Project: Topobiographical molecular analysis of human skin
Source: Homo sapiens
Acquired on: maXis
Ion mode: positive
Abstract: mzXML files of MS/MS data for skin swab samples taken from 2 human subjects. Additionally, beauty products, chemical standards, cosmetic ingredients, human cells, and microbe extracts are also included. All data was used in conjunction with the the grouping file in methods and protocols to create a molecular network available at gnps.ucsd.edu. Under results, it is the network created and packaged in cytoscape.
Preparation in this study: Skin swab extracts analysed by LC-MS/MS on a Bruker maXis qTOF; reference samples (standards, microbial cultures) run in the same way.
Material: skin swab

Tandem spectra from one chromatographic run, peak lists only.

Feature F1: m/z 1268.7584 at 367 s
strong (>30%): 319.2838 336.3109 341.2646 416.2670 421.2231 755.4657 761.4824 857.4032 858.4050
medium (5-30%): 320.2888 337.3135 342.2685 399.2423 417.2724 422.2277 423.2256 438.2491 443.2026 444.2084 691.4744 756.4699 757.4722 770.4277 836.4769 852.4495 859.4020 1266.7506 1268.7512

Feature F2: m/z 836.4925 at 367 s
strong (>30%): 341.2669 421.2227
medium (5-30%): 336.3127 342.2704 357.2320 416.2645 422.2261 437.1865 443.2075 755.4651 761.4829
weak (<5%): 319.2845 331.2103 337.3120 343.2767 375.2445 417.2709 423.2223 438.2523 756.4700

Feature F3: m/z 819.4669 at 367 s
strong (>30%): 341.2665 421.2231
medium (5-30%): 320.2861 336.3129 337.3136 342.2701 422.2260 423.2180
weak (<5%): 319.2848 321.2888 338.3194 343.2727 416.2657 417.2816 424.2271

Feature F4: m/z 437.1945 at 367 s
strong (>30%): 341.2673 421.2255
medium (5-30%): 110.9775 119.0031 143.0079 169.0407 169.0588 175.0672 213.1202 223.1386 224.1521 241.1461 243.1658 257.1465 259.1598 261.1784 277.1668 279.1831 287.1960 336.3250 342.2716 343.2668 357.2416 375.2373 376.2592 417.3499 422.2257 423.2202

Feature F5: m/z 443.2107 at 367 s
strong (>30%): 149.0386 175.0593 343.2729 363.2508 364.3368
medium (5-30%): 123.0228 319.2962 341.2673 361.2595 362.2514 364.2520 437.1813 441.2134

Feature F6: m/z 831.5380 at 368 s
strong (>30%): 319.2842 336.3098 341.2670 416.2674 421.2222
medium (5-30%): 151.0957 337.3143 375.2441 399.2382 417.2715 418.2648 437.1900 755.4677
weak (<5%): 133.0852 227.2015 228.2061 287.1886 313.2110 320.2879 331.2189 338.3185 342.2696 357.2311 400.2438 419.2642 438.1934 556.4543 756.4696

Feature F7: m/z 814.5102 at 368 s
strong (>30%): 319.2852 336.3115 341.2659 416.2692 421.2225
medium (5-30%): 227.1992 320.2896 337.3123 399.2422 400.2454 417.2717
weak (<5%): 107.0684 113.1304 151.0967 168.9398 169.1962 272.2364 319.8753 321.2912 341.1604 418.2761 419.2650 422.2202 437.1916 714.4209 811.4901

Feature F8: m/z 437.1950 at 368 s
strong (>30%): 341.2649 342.2702 357.2382 421.2240
medium (5-30%): 111.0110 113.0607 115.0032 129.0261 131.0325 135.0431 165.0566 179.1629 201.1184 211.1087 223.1392 224.1460 225.1534 241.1487 242.1532 243.1168 243.1588 259.1580 261.1699 331.2198 343.2668 358.2407 358.3180 375.2445

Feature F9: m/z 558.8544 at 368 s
strong (>30%): 227.2011 556.3687 558.8485
medium (5-30%): 228.2053 547.8563 548.3621 548.8633 550.3365 550.8376 556.8735
weak (<5%): 99.0409 111.0445 133.0841 177.1094 183.1727 229.2053 259.1067 341.2639 418.1948 435.2257 437.1812 437.2321 487.3240 513.3328 549.3588 551.3306 556.4578 556.7843

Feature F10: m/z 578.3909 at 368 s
strong (>30%): 227.2010 569.8693
medium (5-30%): 99.0447 131.0689 183.1742 228.2018 248.1051 316.6889 331.1909 333.2092 364.2585 391.1836 437.1271 459.2265 479.3037 486.2976 546.7933 547.8584 570.3679 572.3411 572.8580 576.8035
weak (<5%): 133.0913 155.0749 437.2020

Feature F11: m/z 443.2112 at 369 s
strong (>30%): 443.2053
medium (5-30%): 227.1964 249.1396 361.2530 363.2455 364.3466
weak (<5%): 185.1870 193.0676 228.2019 341.2545 362.2593 364.2498 365.3462 423.2285 437.1809 440.1835

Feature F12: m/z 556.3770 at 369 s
strong (>30%): 227.2008 556.3707
medium (5-30%): 133.0861 141.1125 228.2053 547.8542 548.3565 550.3375
weak (<5%): 100.0572 134.0929 137.0595 166.0939 174.0715 177.1117 318.1872 353.2143 384.7170 428.7874 455.1979 459.3978 523.2784 535.4534 542.3486 548.8653 550.8354 551.2188 551.3370

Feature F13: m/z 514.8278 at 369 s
strong (>30%): 227.2009 514.8220
medium (5-30%): 228.2028 503.8281 504.3299 506.3067 506.8075 512.3450 512.8447
weak (<5%): 129.0554 133.0834 504.8336

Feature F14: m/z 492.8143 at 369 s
strong (>30%): 227.2003
medium (5-30%): 228.2044 481.8171 482.3183 482.8199 484.2953 484.7968 490.3327 490.8319 492.8090
weak (<5%): 99.0440 177.1129 183.1718 437.1867 453.1657 455.1595 485.3012 485.8018

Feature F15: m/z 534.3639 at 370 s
strong (>30%): 227.2015 525.8411 534.3599
medium (5-30%): 111.0445 133.0887 137.0605 221.1349 225.1889 228.2017 228.2303 263.1481 283.1690 296.1548 331.1834 338.2126 363.2572 406.7760 496.2031 517.2950 526.3427 526.8329 527.3457 527.6516 528.3228 528.8254 529.6675 529.8218 531.3435

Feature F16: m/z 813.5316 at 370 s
strong (>30%): 227.2008 813.5206
medium (5-30%): 228.2049 336.3076
weak (<5%): 109.0990 111.0455 133.0860 155.0740 177.1131 199.0977 229.2044 239.1504 287.1522 305.1617 319.2839 337.3138 341.2653 349.1861 359.2734 375.1983 393.2130 416.2654 437.2398 481.2615 487.3297 769.5083

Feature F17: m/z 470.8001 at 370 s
strong (>30%): 227.2014 462.2806 470.7942
medium (5-30%): 133.0846 183.1713 204.0100 228.2025 307.1762 347.1645 365.2301 386.2959 390.2065 391.2100 459.8027 460.3017 462.7782 463.2784 468.3155 468.8148
weak (<5%): 196.0834 229.2059 333.2089 349.1873 385.2836 387.2939 388.2890 463.8217

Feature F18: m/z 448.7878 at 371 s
strong (>30%): 227.2005
medium (5-30%): 177.1121 228.2056 261.1161 364.3125 365.3127 437.7891 438.2929 438.7984 440.2684 440.7701 441.2735 446.3003
weak (<5%): 95.0870 111.0456 129.0553 153.0815 155.0715 175.0985 183.1758 228.9335 229.2066 349.1849 357.1632 360.2112 363.3006 365.3517 416.6835

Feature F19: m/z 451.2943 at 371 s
strong (>30%): 227.2003
medium (5-30%): 95.0841 99.0434 109.1087 133.0845 140.0583 183.1708 201.1153 221.1377 228.2036 343.2149 419.2116 440.2704 440.7683 441.2629 441.7737 441.8029 448.7400 448.7855 449.2785 449.7875
weak (<5%): 103.0402 263.1494 288.1554 299.6823 349.1752 407.2411 419.7817

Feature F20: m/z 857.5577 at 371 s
strong (>30%): 227.2005
medium (5-30%): 133.0848 155.0673 228.2036 380.3334 857.5461
weak (<5%): 95.0870 113.0605 162.1181 229.2061 241.1521 261.1286 285.1663 287.1877 309.1938 313.2026 349.1851 359.2852 360.2940 375.2027 385.2931 417.2256 459.1877 466.2585 469.3056 481.2095 509.2682 813.5560

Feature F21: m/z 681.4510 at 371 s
strong (>30%): 227.2004
medium (5-30%): 228.2043 681.4444
weak (<5%): 99.0459 133.0874 173.0812 199.0970 243.1198 255.2310 305.1589 349.1865 355.2422 359.2878 487.3205 488.3249 499.2697 519.8212 531.3456

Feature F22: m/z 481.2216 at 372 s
strong (>30%): 225.1544 227.2003 241.1476 243.1614 259.1561 261.1734 279.1808 287.1866 401.2641
medium (5-30%): 98.9723 139.0883 145.0157 146.9985 171.0706 177.1073 211.1364 223.1366 227.1519 228.2063 233.1432 244.1608 262.1738 264.2426 269.1833 331.2393 402.2709 403.2653 404.2697

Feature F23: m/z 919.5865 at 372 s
strong (>30%): 380.3370 385.2931 460.2937 465.2500
medium (5-30%): 133.0854 195.1221 227.2010 341.9361 363.3089 364.3121 381.3391 386.2946 453.9492 461.2965 466.2491 481.2166 565.9587 677.9772 789.9951
weak (<5%): 177.1114 228.2061 339.9373 431.9431 433.9357 443.2617 451.9550 462.2932 545.9550

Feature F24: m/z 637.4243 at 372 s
strong (>30%): 227.2004
medium (5-30%): 155.0693 228.2025 255.2303 284.1602 359.2727 455.2427 637.4200
weak (<5%): 99.0425 127.0777 133.0874 145.0094 177.1083 211.2092 226.2253 229.2093 261.1338 261.1780 280.1859 283.1790 305.1596 305.2041 306.1565 312.2269 339.1618 394.2365 425.3031 552.8627

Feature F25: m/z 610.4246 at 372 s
strong (>30%): 227.2007 593.3909
medium (5-30%): 111.0445 112.0481 125.0575 133.0872 155.0681 156.0749 171.1396 177.0957 199.0877 228.2032 243.1260 248.0330 255.2332 277.0963 287.1502 316.6922 346.1652 349.1828 411.2121 443.3018 532.6274 594.3885 595.3981
weak (<5%): 256.2268 360.2817

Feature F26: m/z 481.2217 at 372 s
strong (>30%): 401.2654 481.2148
medium (5-30%): 133.0877 177.1105 223.1374 225.1503 227.2012 241.1470 243.1641 259.1581 261.1740 402.2637 432.1574
weak (<5%): 163.0309 175.0960 183.1752 226.1550 229.1564 242.1522 244.1708 260.1555 269.1757 277.1725 279.1861 287.1867 403.2604 405.2807 419.2736

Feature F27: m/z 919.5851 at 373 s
strong (>30%): 380.3376 385.2931 460.2935 465.2483
medium (5-30%): 133.0853 195.1224 227.2006 321.9277 363.3112 364.3165 381.3410 386.2949 443.2682 461.2976 481.2120 677.9725 789.9874
weak (<5%): 169.1943 213.2211 228.2032 339.9348 341.9358 382.3421 433.9428 462.2962 466.2554 565.9649 566.9564

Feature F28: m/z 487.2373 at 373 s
strong (>30%): 227.2002 408.3677 487.2317
medium (5-30%): 109.1047 133.0850 163.1451 188.0959 210.1295 221.1369 223.0728 247.1572 363.3112 364.3156 365.3141 384.3661 405.2821 407.2717 408.2933 408.4259 409.3725 410.3745 482.2188
weak (<5%): 105.0112 142.9367 154.9445 172.9480 245.1671 250.7773

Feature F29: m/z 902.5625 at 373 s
strong (>30%): 363.3098 380.3365 385.2918 460.2941
medium (5-30%): 133.0869 151.1005 169.1906 195.1214 223.8633 227.2043 228.2010 255.2386 364.3161 381.3407 386.2994 402.2857 415.3903 443.2752 444.2682 461.2948 462.2940 465.2450 466.2541 481.2231 736.9573 899.5262 899.6800 900.5747

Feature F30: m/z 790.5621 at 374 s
strong (>30%): 227.2010 790.5527
medium (5-30%): 133.0853 228.2039 255.2332 331.2161 481.2134 710.4044 711.4144 773.5258 774.5299
weak (<5%): 123.1176 124.1211 205.0281 221.1369 229.2055 265.1640 287.2025 349.2297 357.2326 385.2900 401.2568 419.2800 482.2178 483.2196 775.5202 786.5103 787.5380

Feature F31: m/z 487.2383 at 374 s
strong (>30%): 142.9380 227.1980 363.3070 405.2749 408.3700
medium (5-30%): 133.0887 206.1056 228.2068 243.1633 319.2094 364.3140 383.2715 395.2269 407.2664 408.1463 409.3717 485.2068

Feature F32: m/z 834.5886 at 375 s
strong (>30%): 227.2005 834.5793
medium (5-30%): 228.2036 255.2311 817.5464
weak (<5%): 109.0990 111.0424 117.0914 133.0842 135.1008 177.1138 229.2166 265.1581 309.1926 345.1416 359.2859 360.2804 385.2943 460.2880 544.6476 631.0569 639.8876 809.0226 818.5558 819.5608 830.5305 831.5480 832.5432

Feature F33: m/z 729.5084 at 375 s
strong (>30%): 227.2004
medium (5-30%): 133.0854 177.1090 228.2056 229.2040 255.2303 359.2811 724.9574 725.4731 729.5013
weak (<5%): 109.1005 175.0960 178.1159 220.1212 256.2303 265.1622 271.2280 272.2299 315.2482 516.3643 616.0295 628.3728 629.7690 672.4432 716.9716 725.9753 727.4562 727.9529

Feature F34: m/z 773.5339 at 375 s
strong (>30%): 227.2005 228.2022
medium (5-30%): 117.0914 133.0870 177.1108 221.1410 255.2345 256.2386 261.1760 265.1646 271.2368 275.1506 283.1591 285.1633 327.2005 359.2793 401.2497 443.2881 465.2429 481.2153 482.2227 483.2114 485.2985 760.5033 768.9959 769.5013 771.9616 773.5223

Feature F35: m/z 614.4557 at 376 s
strong (>30%): 227.2010 597.4225 614.4478
medium (5-30%): 133.0876 177.1122 228.2047 255.2312 359.2833 598.4264 599.4218
weak (<5%): 109.0999 122.9589 211.2055 219.0822 229.1999 256.2402 265.1659 271.2253 317.1755 317.6876 332.0636 360.2816 403.3022 422.2545 470.2631 492.9583 540.3090 608.0373

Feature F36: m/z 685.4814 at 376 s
strong (>30%): 227.2012
medium (5-30%): 133.0883 177.1132 191.7951 228.2028 255.2320 256.2373 265.1583 271.2287 277.0999 315.2516 473.9652 522.8179 579.0209 582.3128 598.3206 658.9324 672.9351 680.9453 681.4532 685.4712
weak (<5%): 117.0893 221.1356 360.2834 387.1661 572.0294 651.3197 679.9347

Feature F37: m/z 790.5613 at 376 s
strong (>30%): 227.2004 228.2033 790.5530
medium (5-30%): 111.0425 243.1107 255.2325 256.2347 331.2192 349.2389 385.2888 401.2538 432.2651 465.2477 481.2179 482.2422 539.7130 580.8552 586.6819 676.7139 710.4009 713.4279 759.6468 773.5288 782.5026 786.5254 787.5268 788.5487 788.9528

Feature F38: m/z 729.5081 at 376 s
strong (>30%): 227.2009 255.2324 725.4752
medium (5-30%): 93.0720 109.1006 171.1436 177.1111 195.1217 228.1997 249.0457 270.1674 271.2272 518.5353 621.7226 623.0469 623.1511 623.4092 628.7071 630.3832 667.2671 691.4138 697.3705 716.4515 716.5165 724.9749 725.9763 726.7709 727.4478

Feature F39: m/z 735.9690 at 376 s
strong (>30%): 255.2318 733.4829 733.9852 735.9602
medium (5-30%): 111.0461 133.0863 177.1092 217.1047 256.2350 283.1660 305.1582 309.1664 471.3312 481.2540 481.5875 581.3419 724.9678 725.4689 727.4356 727.9434
weak (<5%): 113.0628 123.1139 135.0755 221.1337 390.1881 629.0361 631.0333 734.4207

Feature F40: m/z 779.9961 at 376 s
strong (>30%): 255.2328 777.5096 778.0116
medium (5-30%): 133.0858 177.1109 201.1129 211.2078 256.2346 257.2388 258.2595 287.1355 375.2004 481.2159 481.2586 487.2292 507.2852 525.2869 549.2603 572.0103 573.3293 573.6615 575.0004 674.7346 677.0760 768.9965 769.4860 771.4714 777.0074

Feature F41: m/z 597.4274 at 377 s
strong (>30%): 227.2004 255.2307
medium (5-30%): 109.1021 133.0873 141.1141 211.2106 221.1428 228.2051 256.2361 271.2174 359.2793 373.2112 503.4162 597.4225
weak (<5%): 134.1022 137.0573 158.9771 200.1132 239.1511 261.8279 265.1582 272.2268 275.8735 299.2567 437.2333 555.2876 564.9900 577.7975

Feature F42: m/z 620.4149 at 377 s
strong (>30%): 255.2356 620.4108
medium (5-30%): 171.1417 177.1082 211.2061 227.2039 228.2126 256.2326 312.2295 343.2902 362.2997 419.2312 476.3185 513.2791 606.3962 606.8904 608.6798 615.4147

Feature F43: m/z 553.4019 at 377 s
strong (>30%): 227.2013 255.2328
medium (5-30%): 113.0925 119.0661 133.0892 137.0583 151.1471 177.1129 178.0869 179.1284 199.0964 205.0482 217.1055 221.1391 228.2040 256.2390 265.1681 267.1693 271.1061 277.0900 283.1359 306.1709 371.2281 421.2583 437.2356 438.2588 509.3530
weak (<5%): 271.2317

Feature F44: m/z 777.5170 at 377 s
strong (>30%): 255.2339
medium (5-30%): 109.0985 133.0882 171.1383 221.1027 239.1610 256.2340 257.2400 304.8990 393.2115 481.2140 482.2293 515.1546 573.3250 623.4151 623.9288 625.8784 626.3702 673.4423 674.1977 675.3947 688.8495 768.9881 769.4695 769.5016 772.4406
weak (<5%): 117.0893 647.4390

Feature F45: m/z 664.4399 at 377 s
strong (>30%): 255.2302 355.1349 605.7012 650.9173 658.9344 659.4398 659.9332
medium (5-30%): 163.0259 171.1410 207.8735 255.0808 256.2318 266.1726 399.2532 473.8051 483.7059 493.9079 518.6306 555.9999 556.9942 557.3181 558.6592 559.3287 638.3452 650.4114 651.3959 661.4252 662.3795

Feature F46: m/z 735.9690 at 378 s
strong (>30%): 255.2324 733.4814 733.9895 735.9614
medium (5-30%): 133.0868 243.1232 255.2715 256.2350 287.1521 419.2352 581.8797 582.3704 603.3987 613.3363 632.0311 724.9684 725.4709 726.9711 727.9475
weak (<5%): 117.0915 137.0583 319.1776 581.3174 632.6698 669.7294 717.0126 725.9748 732.9658

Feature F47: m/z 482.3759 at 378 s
strong (>30%): 227.2004
medium (5-30%): 143.8723 177.1118 209.1222 227.8793 228.2047 255.2251 256.2335 261.1774 271.2305 277.1628 287.1881 315.2507 329.1716 359.2804 401.2756 419.2612 437.2355 445.1909 465.3414 467.3316
weak (<5%): 241.1472 243.1645 466.3508

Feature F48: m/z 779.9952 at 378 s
strong (>30%): 255.2321 777.5073 778.0103 779.9863
medium (5-30%): 95.0484 133.0860 171.1388 177.1133 243.1247 255.2840 256.2357 261.1303 287.1533 305.1596 375.1956 375.2957 419.2255 437.2337 487.2342 488.2289 623.9175 625.3467 625.8654 625.8987 768.9817 771.4636 775.8203 778.1922

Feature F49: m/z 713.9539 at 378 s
strong (>30%): 255.2321 711.4706 713.9469
medium (5-30%): 177.1118 256.2363 371.2328 516.3691 702.9515 704.4717 705.4351 705.9222 711.9709
weak (<5%): 95.0871 109.1038 131.0717 137.0604 206.1086 287.1523 374.9222 375.2035 525.2938 599.8194 608.6846 703.4602 703.9781 705.9813 711.5493 712.2111

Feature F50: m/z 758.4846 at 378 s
strong (>30%): 255.2319 755.4977 755.9976
medium (5-30%): 175.0941 256.2341 515.3689 746.9822 747.4901 756.4999
weak (<5%): 109.1006 111.1200 155.0736 171.1369 257.2422 375.2058 387.3051 394.2160 433.2040 437.2373 463.2528 603.8701 606.3734 738.4456 749.4546 749.9407 750.4621 756.1431 756.5720

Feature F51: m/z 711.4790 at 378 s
strong (>30%): 255.2315 256.2354 711.4733
medium (5-30%): 111.0488 133.0872 171.1384 177.1144 239.1486 287.1433 310.1740 393.2062 483.2993 500.2909 702.9510 703.4589 705.4387 705.9355 708.4661
weak (<5%): 122.0632 123.1177 211.2052 283.1582 293.1894 515.3543 609.7544 610.3780 703.9671 704.4587
